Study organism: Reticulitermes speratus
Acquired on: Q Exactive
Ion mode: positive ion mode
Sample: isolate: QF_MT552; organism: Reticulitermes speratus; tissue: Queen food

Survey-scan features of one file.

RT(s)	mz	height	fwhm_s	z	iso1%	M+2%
1945	719.630	5.0e4	12	-	-	-
1945	715.576	4.9e4	16	-	-	-
1946	527.859	1.3e5	16	-	-	-
1946	540.499	4.9e4	8	-	-	-
1946	348.072	4.3e4	162	-	-	-
1949	510.488	7.6e4	10	-	-	-
1949	450.234	5.2e4	302	-	-	-
1949	458.421	5.0e4	12	-	-	-
1951	239.128	5.3e4	17	-	-	-
1951	335.222	5.0e4	8	-	-	-
1951	477.223	4.4e4	115	-	-	-
1953	528.463	1.4e5	12	1	36	-
1953	304.282	6.0e4	27	-	-	-
1953	538.556	4.2e4	12	-	-	-
1954	661.528	7.5e4	10	-	-	-
1954	354.115	4.9e4	142	-	-	-
1957	712.489	1.3e5	13	1	31	-
1960	784.586	8.0e4	13	-	-	-
1960	667.515	6.9e4	11	-	-	-
1960	406.207	5.5e4	89	-	-	-
1962	880.592	2.5e5	11	1	55	15
1962	808.586	1.7e5	13	-	-	-
1962	281.247	4.3e4	119	-	-	-
1966	265.216	5.0e4	18	-	-	-
1966	411.362	4.6e4	7	-	-	-
1966	885.545	4.4e4	9	-	-	-
1967	782.570	1.2e5	18	1	77	-
1969	423.777	6.1e4	13	-	-	-
1969	352.197	5.0e4	60	-	-	-
1969	438.234	4.3e4	42	-	-	-
1971	720.554	1.6e5	15	1	46	16
1971	663.504	5.2e4	8	-	-	-
1971	538.556	4.2e4	25	-	-	-
1973	287.238	8.4e4	61	-	-	-
1973	304.199	7.7e4	13	-	-	-
1973	728.523	7.5e4	11	-	-	-
1975	662.501	7.1e4	13	-	-	-
1977	717.591	1.9e5	13	1	38	-
1977	904.591	1.3e5	9	1	47	-
1977	700.572	1.2e5	9	-	-	-
1977	544.457	6.9e4	11	-	-	-
1977	460.254	4.2e4	37	-	-	-
1979	728.464	1.0e5	9	-	-	-
1979	442.404	9.3e4	11	1	31	-
1979	624.418	8.7e4	11	-	-	-
1979	607.391	6.4e4	11	-	-	-
1979	364.233	4.6e4	43	-	-	-
1979	304.293	4.3e4	38	-	-	-
1979	549.488	4.2e4	11	-	-	-
1984	880.592	1.8e5	10	-	-	-
1984	304.297	9.7e4	10	-	-	-
1984	796.526	9.6e4	8	-	-	-
1984	917.544	7.0e4	10	-	-	-
1984	390.249	5.1e4	25	-	-	-
1984	385.220	4.7e4	134	-	-	-
1986	304.193	9.8e4	16	-	-	-
1986	516.463	5.6e4	14	-	-	-
1988	768.552	8.5e4	14	1	72	-
1988	568.566	4.5e4	57	-	-	-
1990	638.609	1.4e5	14	1	42	-
1990	230.124	9.0e4	516	-	-	-
1990	740.523	7.8e4	12	-	-	-
1990	729.591	6.4e4	10	-	-	-
1990	533.341	4.2e4	67	-	-	-
1992	304.308	1.1e5	40	-	-	-
1992	742.539	1.1e5	18	-	-	-
1992	494.296	5.3e4	52	-	-	-
1992	762.220	4.3e4	140	-	-	-
1994	287.236	7.6e4	65	-	-	-
1994	304.199	6.8e4	12	-	-	-
1994	304.292	6.5e4	16	-	-	-
1996	304.263	2.1e5	41	-	-	-
1996	789.576	1.2e5	7	-	-	-
1996	409.383	9.5e4	10	-	-	-
1996	427.393	8.4e4	10	-	-	-
1996	668.619	4.9e4	10	-	-	-
1996	251.200	4.2e4	121	-	-	-
1998	998.290	1.8e5	10	-	-	-
1998	542.478	9.6e4	20	1	50	-
2000	999.290	1.9e5	8	1	98	56
2000	359.994	1.5e5	10	-	-	-
2000	442.404	8.8e4	10	-	-	-
2000	360.991	8.7e4	14	-	-	-
2000	364.986	8.6e4	14	-	-	-
2000	373.963	6.8e4	25	-	-	-
2000	276.121	6.0e4	18	-	-	-
2000	238.064	5.1e4	20	-	-	-
2000	223.988	5.0e4	16	-	-	-
2000	295.152	4.5e4	75	-	-	-
2002	506.297	5.6e4	47	-	-	-
2005	304.277	9.8e4	96	-	-	-
2007	795.576	1.7e5	8	2	119	-
2007	943.560	1.3e5	12	1	72	-
2007	810.601	1.2e5	10	1	70	-
2007	411.770	1.1e5	10	-	-	-
2007	886.510	5.8e4	12	-	-	-
2007	868.537	5.4e4	10	-	-	-
2007	490.318	4.4e4	34	-	-	-
2007	812.547	4.2e4	12	-	-	-
2009	547.400	1.3e5	8	-	-	-
